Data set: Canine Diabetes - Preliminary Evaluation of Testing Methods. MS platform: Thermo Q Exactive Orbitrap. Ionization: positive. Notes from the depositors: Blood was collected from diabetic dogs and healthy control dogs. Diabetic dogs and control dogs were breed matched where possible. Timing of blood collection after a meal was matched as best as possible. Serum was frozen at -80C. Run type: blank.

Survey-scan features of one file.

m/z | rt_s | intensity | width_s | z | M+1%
84.064 | 757 | 3.9e5 | 9 | - | -
92.503 | 757 | 1.4e5 | 2 | - | -
88.509 | 757 | 1.1e5 | 1 | - | -
598.452 | 758 | 1.4e5 | 5 | 1 | 36
311.126 | 758 | 1.0e5 | 3 | - | -
89.008 | 758 | 4.4e5 | 3 | - | -
102.062 | 758 | 1.4e5 | 2 | - | -
112.051 | 759 | 7.4e4 | 2 | - | -
70.012 | 759 | 3.2e5 | 4 | - | -
110.989 | 759 | 1.7e5 | 5 | - | -
111.986 | 759 | 6.6e4 | 5 | - | -
92.503 | 760 | 1.7e5 | 3 | - | -
288.289 | 760 | 1.2e5 | 2 | - | -
89.008 | 760 | 4.7e5 | 2 | - | -
268.226 | 760 | 2.8e5 | 2 | 1 | 18
95.044 | 760 | 1.9e5 | 38 | - | -
70.991 | 760 | 1.3e5 | 5 | - | -
290.208 | 760 | 3.7e5 | 2 | 1 | 18
217.104 | 760 | 1.6e5 | 2 | 2 | 23
79.018 | 761 | 8.6e4 | 24 | - | -
82.022 | 761 | 2.9e5 | 13 | - | -
83.517 | 761 | 1.0e5 | 4 | - | -
92.006 | 761 | 6.7e4 | 2 | - | -
317.268 | 761 | 1.0e5 | 2 | 1 | 15
281.247 | 761 | 7.7e4 | 2 | - | -
112.048 | 762 | 7.3e4 | 12 | - | -
299.257 | 762 | 1.6e5 | 3 | - | -
236.221 | 762 | 1.4e5 | 2 | - | -
219.138 | 762 | 7.7e4 | 3 | - | -
219.195 | 762 | 1.9e5 | 3 | - | -
102.065 | 762 | 6.6e4 | 1 | - | -
92.503 | 762 | 1.8e5 | 1 | - | -
70.012 | 762 | 2.9e5 | 2 | - | -
91.008 | 762 | 2.0e5 | 6 | - | -
99.014 | 762 | 1.9e5 | 6 | - | -
186.185 | 763 | 8.9e4 | 3 | - | -
89.008 | 763 | 4.7e5 | 2 | - | -
111.986 | 763 | 7.6e4 | 4 | - | -
110.900 | 763 | 6.9e4 | 1 | - | -
91.008 | 764 | 2.0e5 | 1 | - | -
